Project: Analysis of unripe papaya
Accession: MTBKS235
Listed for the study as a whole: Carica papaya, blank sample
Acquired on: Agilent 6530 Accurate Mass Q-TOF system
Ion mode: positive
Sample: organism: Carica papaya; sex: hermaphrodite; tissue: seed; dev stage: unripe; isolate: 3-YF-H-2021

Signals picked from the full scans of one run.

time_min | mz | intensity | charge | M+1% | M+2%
34.94 | 239.126 | 5.9e3 | 1 | 18 | -
35.02 | 394.348 | 4.1e3 | 1 | 31 | -
35.08 | 350.323 | 4.8e3 | - | - | -
35.19 | 256.260 | 5.6e3 | - | - | -
35.30 | 456.281 | 2.5e4 | 1 | 33 | 7
35.30 | 149.021 | 2.3e4 | 1 | 9 | -
35.30 | 436.184 | 8.1e3 | 1 | 30 | -
35.30 | 498.293 | 4.2e3 | - | - | -
35.30 | 398.229 | 3.6e5 | 1 | 24 | 4
35.30 | 420.211 | 1.1e4 | - | - | -
35.37 | 327.250 | 4.3e3 | - | - | -
35.41 | 488.390 | 4.1e4 | - | - | -
35.43 | 327.250 | 4.7e3 | - | - | -
35.43 | 489.393 | 1.3e4 | - | - | -
35.44 | 502.405 | 6.1e3 | - | - | -
35.55 | 311.161 | 4.9e3 | - | - | -
35.65 | 420.315 | 1.8e4 | - | - | -
35.70 | 419.312 | 6.3e4 | - | - | -
35.74 | 368.422 | 5.6e5 | 1 | 27 | -
35.74 | 282.276 | 4.9e4 | 1 | 21 | -
35.75 | 179.068 | 2.8e4 | 1 | 12 | 2
35.75 | 291.193 | 2.5e4 | 1 | 20 | 5
35.75 | 161.058 | 7.0e3 | 1 | 15 | -
35.93 | 663.448 | 1.0e4 | - | - | -
36.28 | 664.453 | 5.0e3 | - | - | -
36.48 | 452.373 | 8.3e3 | - | - | -
36.62 | 226.178 | 2.4e4 | 1 | 18 | -
36.62 | 444.377 | 7.3e3 | 1 | 33 | 10
36.62 | 417.363 | 4.9e3 | 1 | 31 | -
36.62 | 208.167 | 4.2e3 | - | - | -
36.67 | 408.362 | 4.2e3 | 1 | 28 | -
36.73 | 364.338 | 4.0e3 | - | - | -
36.76 | 432.189 | 4.6e3 | 1 | 38 | 53
36.94 | 444.376 | 9.4e3 | 1 | 31 | -
36.95 | 228.193 | 3.3e4 | 1 | 16 | -
36.95 | 226.177 | 2.4e4 | 1 | 18 | -
36.95 | 244.188 | 2.4e4 | - | - | -
36.95 | 417.362 | 5.9e3 | 1 | 32 | -
36.97 | 684.196 | 1.6e4 | - | - | -
36.97 | 687.195 | 4.1e3 | - | - | -
37.00 | 686.195 | 8.4e3 | - | - | -
37.00 | 396.452 | 4.2e3 | - | - | -
37.03 | 685.197 | 1.1e4 | - | - | -
37.86 | 759.216 | 1.1e4 | - | - | -
37.88 | 758.215 | 1.4e4 | - | - | -
37.96 | 363.250 | 8.3e3 | - | - | -
38.17 | 760.214 | 9.8e3 | 1 | 49 | -
38.34 | 628.189 | 4.6e3 | 1 | 63 | -
38.48 | 343.281 | 4.2e3 | 1 | 25 | -
38.50 | 511.414 | 4.3e3 | - | - | -
38.53 | 510.411 | 1.2e4 | - | - | -
39.68 | 536.160 | 4.9e3 | - | - | -
39.69 | 934.771 | 5.1e3 | - | - | -
39.72 | 933.767 | 7.5e3 | - | - | -
39.78 | 239.127 | 4.1e3 | 1 | 21 | -
39.84 | 531.403 | 4.6e3 | 1 | 44 | 17
39.92 | 486.430 | 4.5e3 | - | - | -
39.93 | 485.426 | 1.3e4 | - | - | -
39.95 | 444.401 | 3.3e4 | 1 | 31 | -
39.97 | 427.374 | 9.9e4 | 1 | 28 | -
39.97 | 458.416 | 1.1e4 | - | - | -
40.00 | 185.115 | 5.2e3 | - | - | -
40.00 | 429.380 | 5.2e3 | - | - | -
40.07 | 371.312 | 1.1e4 | 1 | 29 | -
40.19 | 149.022 | 4.3e4 | 1 | 10 | -
40.20 | 422.323 | 5.2e3 | 1 | 34 | -
40.21 | 167.032 | 5.2e3 | - | - | -
40.21 | 113.131 | 8.1e3 | 1 | 14 | -
40.22 | 391.281 | 4.0e5 | 1 | 24 | 4
40.22 | 449.334 | 5.1e3 | - | - | -
40.22 | 429.236 | 5.7e3 | 1 | 30 | -
40.23 | 279.156 | 1.3e4 | - | - | -
40.43 | 610.178 | 1.6e4 | - | - | -
40.47 | 612.177 | 7.4e3 | - | - | -
40.51 | 568.452 | 7.6e3 | - | - | -
40.51 | 611.179 | 1.0e4 | - | - | -
40.58 | 833.233 | 4.2e3 | - | - | -
40.61 | 629.373 | 4.0e3 | 1 | 31 | -
40.65 | 628.369 | 9.3e3 | - | - | -
40.66 | 516.421 | 3.1e4 | - | - | -
40.68 | 517.424 | 9.5e3 | - | - | -
40.68 | 832.233 | 4.6e3 | - | - | -
40.69 | 702.207 | 4.7e3 | - | - | -
40.80 | 447.342 | 5.1e3 | - | - | -
40.87 | 760.214 | 5.8e3 | 1 | 52 | -
40.88 | 758.214 | 9.5e3 | - | - | -
40.93 | 759.215 | 7.2e3 | - | - | -
41.00 | 544.452 | 5.6e3 | - | - | -
41.10 | 338.338 | 2.6e4 | 1 | 23 | -
41.95 | 261.107 | 4.6e3 | - | - | -
42.35 | 239.126 | 4.1e3 | - | - | -
42.35 | 163.130 | 4.0e3 | - | - | -
42.66 | 225.985 | 4.4e3 | - | - | -
42.66 | 223.987 | 1.3e4 | - | - | -
42.67 | 151.033 | 1.6e4 | - | - | -
42.67 | 182.960 | 7.8e3 | - | - | -
42.67 | 127.023 | 1.2e4 | - | - | -
42.68 | 110.008 | 2.7e4 | - | - | -
42.68 | 168.049 | 7.5e3 | - | - | -
42.71 | 224.988 | 4.4e3 | - | - | -
42.75 | 111.009 | 5.5e3 | - | - | -
42.75 | 112.006 | 5.1e3 | - | - | -
42.90 | 239.964 | 4.3e3 | - | - | -
42.94 | 198.938 | 5.8e3 | 1 | 18 | -
42.99 | 84.959 | 9.8e3 | - | - | -
43.02 | 125.985 | 1.2e4 | - | - | -
43.02 | 143.000 | 6.9e3 | - | - | -
44.12 | 149.951 | 4.2e3 | - | - | -
